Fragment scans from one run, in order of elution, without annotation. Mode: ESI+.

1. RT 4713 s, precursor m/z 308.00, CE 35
174.73  2
201.92  9
208.08  4
209.03  2
243.95  39
245.04  4
265.89  31
279.91  72
290.09  5
307.93  100

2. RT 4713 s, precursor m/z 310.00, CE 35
201.97  3
203.89  8
207.98  3
243.89  12
245.99  26
247.07  3
267.83  34
281.91  75
292.08  2
309.90  100

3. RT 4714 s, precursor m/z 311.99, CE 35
203.84  9
205.84  5
245.85  33
246.98  5
247.88  15
269.80  33
283.88  80
294.02  14
294.99  5
311.92  100

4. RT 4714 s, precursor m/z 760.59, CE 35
265.13  2
309.05  4
397.10  4
440.84  5
459.16  4
503.14  7
504.36  4
547.09  100
743.17  17
751.89  5

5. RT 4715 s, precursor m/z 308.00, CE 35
174.86  2
201.85  10
207.95  3
208.96  3
243.88  39
244.99  6
265.77  29
279.87  71
289.98  6
307.90  100

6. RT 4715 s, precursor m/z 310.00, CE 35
201.97  3
204.00  5
207.99  2
243.97  13
245.93  24
247.02  3
267.82  31
281.87  70
292.11  4
309.89  100

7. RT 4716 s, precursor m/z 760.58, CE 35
309.17  6
353.01  3
397.12  3
478.55  4
504.35  3
547.16  100
575.54  3
701.33  4
742.25  4
743.03  4

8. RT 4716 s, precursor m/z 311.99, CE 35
176.72  6
203.92  7
246.02  24
246.94  5
247.93  12
269.77  33
283.83  90
293.96  13
294.94  6
311.94  100

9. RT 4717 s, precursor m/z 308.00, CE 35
174.93  2
201.96  9
207.93  3
208.94  2
243.96  42
244.94  4
265.91  33
279.93  68
290.12  6
307.88  100

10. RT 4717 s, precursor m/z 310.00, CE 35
201.89  3
203.84  7
243.93  14
245.20  3
245.96  23
246.95  3
267.83  34
281.85  68
291.98  3
309.89  100

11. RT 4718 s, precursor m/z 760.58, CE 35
221.17  3
309.04  4
311.32  3
371.69  3
441.02  4
496.58  5
504.12  3
547.11  100
742.94  14
743.56  4

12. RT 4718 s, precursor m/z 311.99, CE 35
203.90  10
205.90  3
245.96  26
248.06  12
269.94  31
276.03  4
283.94  72
284.87  5
294.09  14
311.92  100

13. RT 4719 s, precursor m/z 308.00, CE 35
174.81  1
201.80  9
207.91  2
208.98  3
243.94  36
244.99  5
265.92  29
279.92  66
289.96  6
307.92  100

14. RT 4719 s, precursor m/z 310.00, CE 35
201.88  3
203.84  7
209.00  2
243.89  15
245.93  25
247.01  3
267.85  32
281.94  69
291.97  3
309.99  100

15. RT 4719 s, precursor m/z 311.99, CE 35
203.82  7
211.10  4
245.85  28
246.94  5
247.97  12
269.76  35
283.94  95
294.02  13
294.95  5
311.93  100

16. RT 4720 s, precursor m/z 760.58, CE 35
264.97  3
308.99  5
353.05  4
441.09  6
459.34  4
504.41  3
547.08  100
547.78  2
672.24  2
743.04  15

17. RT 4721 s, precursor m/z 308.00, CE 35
201.94  10
207.93  3
208.94  3
243.89  39
245.01  5
265.87  28
279.87  69
280.78  2
290.12  5
307.86  100

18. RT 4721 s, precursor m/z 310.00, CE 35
201.89  4
203.91  6
207.98  3
243.95  13
245.89  28
246.97  3
267.85  34
281.96  75
292.09  3
309.87  100

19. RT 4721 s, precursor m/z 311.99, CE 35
203.94  4
205.87  4
245.97  30
247.97  15
269.90  32
270.98  4
283.93  81
294.09  9
295.06  6
311.97  100

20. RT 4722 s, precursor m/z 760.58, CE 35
220.97  5
308.98  5
353.11  6
503.23  5
504.14  7
547.24  100
724.07  4
741.92  3
742.71  6
743.37  13

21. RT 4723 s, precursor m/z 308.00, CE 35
201.93  9
208.04  2
208.96  3
243.95  42
245.01  7
265.81  30
279.85  71
281.06  2
290.19  4
307.89  100

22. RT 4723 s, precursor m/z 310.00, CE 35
201.89  3
203.85  8
243.93  14
245.04  2
245.92  26
247.04  4
267.81  35
281.94  72
292.14  3
309.84  100

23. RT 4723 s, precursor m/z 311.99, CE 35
203.90  9
245.88  33
248.00  13
249.00  5
252.10  5
269.80  40
270.80  6
283.88  95
294.05  17
311.88  100

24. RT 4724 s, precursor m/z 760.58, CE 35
264.90  4
309.04  5
353.08  4
459.26  4
496.59  5
503.29  3
547.23  100
724.21  4
742.76  4
743.39  9

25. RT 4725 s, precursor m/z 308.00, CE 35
201.83  11
207.96  2
208.99  4
243.93  38
245.04  5
265.81  31
279.93  71
281.03  2
290.06  4
307.90  100

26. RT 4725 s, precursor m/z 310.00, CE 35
201.98  4
203.80  8
208.97  2
243.92  13
245.89  27
246.89  4
267.86  34
281.92  72
292.06  3
309.91  100

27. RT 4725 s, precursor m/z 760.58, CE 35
282.85  2
308.93  5
352.98  3
459.09  5
496.26  4
503.21  9
546.48  2
547.21  100
742.37  2
743.13  9

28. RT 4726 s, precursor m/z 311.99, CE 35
203.86  8
205.83  5
209.99  4
245.95  23
246.97  4
247.91  19
269.83  35
283.88  91
294.10  11
311.91  100

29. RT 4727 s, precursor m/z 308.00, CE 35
174.83  2
201.88  9
207.94  2
208.93  4
243.94  36
245.03  6
265.83  32
279.90  69
290.05  6
307.95  100

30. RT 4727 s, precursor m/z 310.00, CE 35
201.81  4
203.80  6
208.94  2
243.95  13
245.90  26
246.98  3
267.81  31
281.87  79
291.97  2
309.89  100

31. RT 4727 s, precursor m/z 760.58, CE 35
220.90  2
283.21  3
309.05  5
397.08  3
459.31  5
496.45  3
504.42  7
547.12  100
743.20  9
752.36  2

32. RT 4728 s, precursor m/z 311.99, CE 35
203.96  9
205.88  5
245.93  27
247.09  6
247.99  12
269.86  36
283.99  79
294.09  17
295.11  4
311.91  100

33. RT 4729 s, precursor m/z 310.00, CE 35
203.85  7
208.86  3
243.95  13
245.25  2
245.93  25
246.97  3
267.83  32
281.87  73
292.09  3
309.84  100

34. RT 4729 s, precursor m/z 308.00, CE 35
174.97  2
201.94  12
207.91  3
209.04  4
243.88  36
244.98  6
265.81  32
279.89  73
290.04  4
307.91  100

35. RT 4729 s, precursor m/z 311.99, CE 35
203.80  8
205.84  6
210.10  5
245.85  40
247.04  4
248.04  12
269.81  37
283.94  97
293.94  12
311.97  100

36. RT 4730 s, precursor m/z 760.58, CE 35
309.11  3
326.99  3
459.11  3
496.34  4
547.11  100
561.20  3
575.17  3
725.30  4
742.47  5
743.25  6

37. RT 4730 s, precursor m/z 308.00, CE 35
174.84  2
201.86  12
207.97  3
208.97  3
243.92  39
245.03  6
265.87  35
279.90  76
289.96  6
307.91  100

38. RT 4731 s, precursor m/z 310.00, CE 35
201.96  3
203.86  6
208.91  2
243.96  15
246.02  24
247.03  3
267.88  32
281.86  72
292.10  4
309.89  100

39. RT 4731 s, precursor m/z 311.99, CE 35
178.80  3
203.90  8
205.86  7
245.99  35
246.88  4
247.95  15
269.81  39
283.84  82
294.05  18
311.89  100

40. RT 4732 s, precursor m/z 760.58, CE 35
221.21  2
396.99  5
441.31  4
459.19  3
503.10  3
547.13  100
561.35  3
575.49  3
742.75  9
743.52  4

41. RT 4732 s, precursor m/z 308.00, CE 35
174.83  3
201.85  10
208.03  3
208.95  3
243.92  42
244.97  6
265.82  31
279.84  77
290.14  5
307.87  100

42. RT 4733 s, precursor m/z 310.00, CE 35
201.98  4
203.91  7
243.95  13
244.99  2
245.94  26
246.96  3
267.83  33
281.88  79
292.12  2
309.85  100

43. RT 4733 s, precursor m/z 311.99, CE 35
203.98  6
206.03  5
211.02  5
245.91  29
247.89  14
248.86  5
269.85  43
283.91  86
294.07  10
311.91  100

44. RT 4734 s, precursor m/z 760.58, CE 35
264.95  2
459.23  2
485.21  2
547.18  100
575.41  3
616.20  2
742.59  5
743.36  8

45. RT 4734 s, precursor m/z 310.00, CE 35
201.85  2
203.94  7
243.93  14
245.29  4
245.93  23
246.97  3
267.83  30
281.88  73
292.01  3
309.91  100

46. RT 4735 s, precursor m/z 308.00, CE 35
201.80  9
207.90  3
208.94  3
243.93  39
245.04  5
265.81  32
279.90  60
281.06  1
290.13  6
307.89  100

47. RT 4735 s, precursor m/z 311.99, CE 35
203.85  7
205.90  3
245.92  25
246.87  7
247.99  11
269.76  41
283.89  80
294.05  8
295.13  6
311.92  100

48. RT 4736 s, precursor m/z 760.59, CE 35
265.27  3
308.87  2
353.18  3
459.29  3
478.44  4
503.19  7
547.22  100
706.60  3
742.44  6
743.24  11

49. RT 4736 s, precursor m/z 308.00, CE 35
201.88  12
207.88  4
208.97  2
243.91  40
245.05  5
265.78  30
279.86  77
280.91  3
290.11  6
307.88  100

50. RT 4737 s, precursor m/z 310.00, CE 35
201.89  3
203.92  6
207.91  2
243.96  13
245.96  26
247.05  3
267.81  34
281.91  71
292.09  2
309.91  100

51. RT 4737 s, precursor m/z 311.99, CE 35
203.78  6
245.89  21
247.27  3
247.99  10
269.85  25
276.09  3
283.84  64
293.99  10
295.07  4
311.94  100

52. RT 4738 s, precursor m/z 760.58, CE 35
264.99  3
308.94  3
352.95  5
415.41  2
459.19  4
546.46  4
547.18  100
742.25  3
743.07  10
744.30  3

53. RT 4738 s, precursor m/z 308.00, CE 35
174.92  2
201.80  11
208.04  4
209.05  3
243.91  41
244.94  4
265.82  35
279.87  75
290.02  6
307.93  100

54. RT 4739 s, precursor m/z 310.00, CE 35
201.84  4
203.87  8
208.98  2
243.90  14
245.89  32
246.93  3
267.89  31
281.91  76
292.18  2
309.89  100

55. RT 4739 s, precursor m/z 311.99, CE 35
113.99  3
203.82  7
205.85  6
245.91  20
247.92  12
266.31  4
269.79  34
283.85  73
294.02  13
311.93  100

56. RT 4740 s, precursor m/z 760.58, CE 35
283.10  3
308.78  3
353.07  3
397.06  2
496.18  3
503.19  3
504.36  3
547.10  100
742.66  8
743.33  3

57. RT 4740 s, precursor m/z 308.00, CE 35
201.84  9
207.98  4
209.02  2
243.96  39
245.07  4
265.79  28
279.86  67
281.01  2
290.06  4
307.90  100

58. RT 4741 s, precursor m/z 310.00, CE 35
201.94  3
203.93  6
209.01  2
243.93  11
245.94  22
246.95  4
267.92  31
281.91  69
292.10  3
309.88  100

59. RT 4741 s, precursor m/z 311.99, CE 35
203.85  9
209.36  4
245.88  28
248.03  12
248.97  4
269.88  31
283.86  72
294.01  13
295.14  5
311.97  100

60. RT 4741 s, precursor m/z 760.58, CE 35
264.86  5
309.18  3
353.13  2
396.79  2
478.45  3
496.41  4
503.27  8
547.13  100
741.92  2
742.99  11

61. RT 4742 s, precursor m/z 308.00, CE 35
201.91  10
207.89  3
208.97  3
243.92  40
244.94  6
265.89  31
279.87  76
280.98  2
290.00  5
307.94  100

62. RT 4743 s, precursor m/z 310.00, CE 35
201.89  4
203.93  8
243.90  13
245.21  4
245.96  25
247.00  3
267.83  30
281.88  70
291.91  2
309.93  100

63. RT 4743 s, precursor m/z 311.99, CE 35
203.81  10
205.84  3
245.91  24
246.97  3
247.99  14
269.78  35
283.91  73
293.97  13
295.09  4
311.93  100

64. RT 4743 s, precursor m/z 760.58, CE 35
265.01  7
308.82  5
353.03  3
370.97  2
459.21  5
503.26  7
504.40  5
547.13  100
561.32  2
742.92  18

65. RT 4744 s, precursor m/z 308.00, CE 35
174.78  2
201.85  9
207.88  4
209.00  3
243.96  38
245.02  4
265.81  33
279.90  68
290.12  5
307.87  100

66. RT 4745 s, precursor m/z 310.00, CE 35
201.85  4
203.95  7
209.03  2
243.91  13
245.99  25
247.04  3
267.85  31
281.92  72
291.96  3
309.90  100

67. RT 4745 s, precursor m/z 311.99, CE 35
203.90  5
206.00  4
246.11  24
246.87  5
247.92  15
269.20  5
269.88  37
283.87  86
294.18  12
311.93  100

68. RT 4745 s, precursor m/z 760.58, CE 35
459.13  4
484.99  3
496.14  3
503.11  6
504.30  8
529.05  3
547.19  100
725.24  3
742.61  5
743.26  8

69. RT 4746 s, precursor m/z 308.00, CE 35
174.89  1
201.84  11
207.96  3
209.03  3
243.88  42
244.97  5
265.80  27
279.98  72
290.03  5
307.86  100

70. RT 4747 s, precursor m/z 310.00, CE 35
201.89  3
203.96  5
243.97  13
244.96  2
245.92  24
247.04  3
267.85  32
281.96  68
292.20  3
309.89  100

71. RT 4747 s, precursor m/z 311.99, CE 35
203.93  6
205.84  4
245.90  27
246.99  4
247.97  15
269.87  33
283.85  72
293.98  9
294.97  6
311.86  100

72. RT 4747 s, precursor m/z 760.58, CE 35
353.08  3
397.06  3
415.07  3
459.34  4
496.24  2
503.16  6
547.11  100
548.66  3
742.75  8
743.42  5

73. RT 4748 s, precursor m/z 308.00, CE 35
174.96  2
201.90  11
208.00  2
208.94  3
243.89  40
244.98  6
265.81  34
279.86  76
290.05  6
307.91  100

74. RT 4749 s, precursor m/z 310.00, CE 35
201.97  4
203.78  8
243.89  14
245.14  3
245.93  25
246.96  5
267.86  32
281.91  73
292.04  2
309.90  100

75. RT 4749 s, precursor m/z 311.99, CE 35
203.97  6
206.01  3
245.90  27
247.03  4
247.99  18
269.92  31
283.92  74
294.02  15
295.18  4
311.91  100

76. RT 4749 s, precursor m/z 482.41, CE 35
283.01  65
464.98  100

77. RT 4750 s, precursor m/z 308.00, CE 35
201.87  9
207.99  2
209.00  4
243.94  35
244.99  6
265.81  30
279.87  68
280.96  2
290.05  6
307.89  100

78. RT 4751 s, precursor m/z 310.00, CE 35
201.87  3
203.93  6
208.00  2
243.88  13
245.85  30
247.03  2
267.81  31
281.92  72
292.17  2
309.89  100

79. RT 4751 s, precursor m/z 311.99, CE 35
203.83  8
208.29  4
245.82  28
246.90  6
247.94  14
269.87  37
283.88  100
293.94  8
294.95  7
311.91  100

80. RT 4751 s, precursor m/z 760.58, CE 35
222.90  2
352.98  4
397.17  3
459.06  3
502.89  6
547.09  100
575.28  5
743.06  14

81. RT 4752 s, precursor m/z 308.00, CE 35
201.81  12
207.96  3
208.97  3
243.90  42
244.92  7
265.81  33
279.93  78
290.01  4
307.87  100

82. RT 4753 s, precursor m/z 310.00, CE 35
201.87  4
203.94  7
209.13  2
243.96  13
245.84  28
246.97  4
267.80  32
281.87  74
292.14  3
309.88  100

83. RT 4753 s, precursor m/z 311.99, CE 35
203.78  5
205.78  5
209.95  7
245.89  24
247.37  8
247.98  10
269.82  41
283.87  70
294.02  12
311.93  100

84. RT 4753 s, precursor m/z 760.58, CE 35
309.16  3
371.40  4
415.12  3
441.00  6
459.13  10
503.14  6
528.95  6
547.20  100
742.30  6
743.22  6

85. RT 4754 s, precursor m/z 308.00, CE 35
174.98  2
201.89  9
207.90  3
208.94  3
243.91  42
244.95  6
265.91  33
279.90  77
290.05  6
307.87  100

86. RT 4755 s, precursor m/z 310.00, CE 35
201.87  3
203.82  7
208.10  3
243.93  14
245.25  3
245.91  25
267.81  33
281.87  74
292.08  3
309.87  100

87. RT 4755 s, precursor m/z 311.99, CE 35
203.82  7
205.94  7
245.83  28
246.92  4
248.00  14
269.79  34
276.14  4
283.89  89
294.06  8
311.95  100

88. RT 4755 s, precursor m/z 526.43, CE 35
327.05  100
508.92  62

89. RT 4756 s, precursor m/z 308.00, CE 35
174.84  2
201.83  10
207.92  3
208.99  3
243.89  36
244.96  6
265.83  35
279.85  69
289.94  5
307.89  100

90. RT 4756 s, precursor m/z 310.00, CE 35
201.92  3
203.94  7
208.95  2
243.95  12
246.01  24
247.03  3
267.85  36
281.91  75
292.06  3
309.85  100

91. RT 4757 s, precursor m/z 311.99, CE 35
203.90  10
246.02  26
247.05  4
247.94  8
269.76  31
280.87  4
283.83  80
285.00  5
294.02  14
311.92  100

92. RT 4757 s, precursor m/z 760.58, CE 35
265.15  4
327.11  4
353.11  6
441.12  5
459.15  3
496.30  3
503.07  12
547.22  100
742.90  7
743.54  5

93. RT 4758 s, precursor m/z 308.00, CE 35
201.88  11
208.00  3
209.04  4
243.92  38
244.95  7
265.84  29
279.92  69
281.02  3
290.02  4
307.91  100

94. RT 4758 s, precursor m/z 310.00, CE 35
201.96  4
203.90  6
207.94  3
208.97  4
243.96  16
245.84  32
247.01  3
267.90  34
281.91  80
309.87  100

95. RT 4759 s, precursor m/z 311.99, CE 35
205.75  6
245.88  27
247.01  5
247.71  10
248.39  6
269.85  28
283.86  87
294.12  16
295.22  6
311.90  100

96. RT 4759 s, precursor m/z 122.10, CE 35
121.91  100

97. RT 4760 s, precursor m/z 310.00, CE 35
201.89  3
203.83  8
207.92  2
243.91  11
245.89  31
246.93  4
267.85  30
281.90  73
292.01  3
309.89  100

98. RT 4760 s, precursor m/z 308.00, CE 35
201.93  9
207.91  3
209.07  3
243.92  42
245.04  7
265.82  32
279.86  71
290.06  5
307.86  100

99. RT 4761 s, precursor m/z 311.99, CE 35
203.84  9
245.96  32
246.98  5
247.93  16
248.92  4
269.87  38
283.91  96
294.16  14
295.08  5
311.95  100

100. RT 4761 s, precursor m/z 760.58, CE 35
309.22  2
397.30  2
440.90  3
459.18  5
496.52  3
503.25  6
547.18  100
561.11  3
714.53  2
742.85  15

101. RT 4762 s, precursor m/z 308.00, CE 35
174.79  3
201.90  9
207.97  2
208.90  3
243.91  36
245.02  5
265.82  33
279.90  74
290.11  6
307.87  100

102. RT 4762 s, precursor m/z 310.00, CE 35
201.96  3
203.89  10
243.96  15
245.08  3
245.95  26
246.93  4
267.84  33
281.92  82
292.02  4
309.93  100

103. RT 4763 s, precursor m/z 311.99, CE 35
203.83  7
245.98  28
246.96  5
247.93  12
248.86  4
269.90  37
283.99  86
294.02  13
295.10  4
311.92  100

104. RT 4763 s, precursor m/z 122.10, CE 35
121.87  100

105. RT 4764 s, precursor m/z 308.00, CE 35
174.95  2
201.81  12
207.96  4
208.96  5
243.95  40
245.03  5
265.83  31
279.88  75
290.14  3
307.97  100

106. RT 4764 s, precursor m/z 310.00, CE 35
201.88  3
203.90  7
209.03  3
243.91  12
245.93  23
246.94  3
267.83  30
281.88  71
291.98  3
309.94  100

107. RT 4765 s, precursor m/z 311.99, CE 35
203.83  9
245.88  26
246.98  8
248.03  11
269.81  38
275.96  3
283.95  85
294.08  14
295.06  3
311.97  100

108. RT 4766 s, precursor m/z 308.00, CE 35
201.88  10
207.99  2
209.01  5
243.87  37
245.00  7
265.85  30
279.82  72
280.94  3
290.10  4
307.91  100

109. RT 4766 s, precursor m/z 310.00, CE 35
201.94  4
203.97  6
208.98  3
243.94  14
245.93  27
246.94  5
267.87  32
281.89  78
292.06  4
309.90  100

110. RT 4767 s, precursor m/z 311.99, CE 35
203.95  7
210.83  3
245.94  27
247.01  6
248.01  18
248.98  3
269.83  29
283.83  72
294.12  9
311.89  100

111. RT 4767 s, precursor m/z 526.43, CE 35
327.10  100
414.02  3
508.35  6
509.03  56

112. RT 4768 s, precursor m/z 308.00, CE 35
174.89  2
201.88  11
207.86  3
208.99  3
243.89  40
244.93  7
265.79  34
279.86  76
290.02  7
307.88  100

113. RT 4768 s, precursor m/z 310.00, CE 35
201.84  4
203.90  7
243.96  13
245.20  4
245.94  25
247.04  3
267.83  34
281.89  75
291.95  4
309.92  100

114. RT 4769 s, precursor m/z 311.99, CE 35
203.89  10
209.94  5
245.93  26
247.95  17
269.83  34
270.87  4
283.82  80
294.01  11
295.11  6
311.94  100

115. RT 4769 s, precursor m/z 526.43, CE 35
327.15  100
414.20  2
508.99  59

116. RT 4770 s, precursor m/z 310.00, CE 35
201.88  3
204.00  6
243.97  15
245.03  3
245.97  28
246.96  3
267.84  33
281.89  76
292.08  4
309.92  100

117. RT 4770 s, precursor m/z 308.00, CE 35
201.82  8
208.04  3
208.89  3
243.95  46
244.94  6
265.81  35
279.89  80
290.17  5
307.88  100

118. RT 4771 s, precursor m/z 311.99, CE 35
203.86  4
205.77  4
245.85  30
247.00  6
248.01  12
269.79  38
283.94  88
294.00  9
295.01  6
311.90  100

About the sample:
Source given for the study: Solanum lycopersicum
Instrument: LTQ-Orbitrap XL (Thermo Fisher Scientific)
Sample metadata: tissue: fruit; organism: Solanum lycopersicum; dev stage: stage 1 fruit; isolate: KTP001
Data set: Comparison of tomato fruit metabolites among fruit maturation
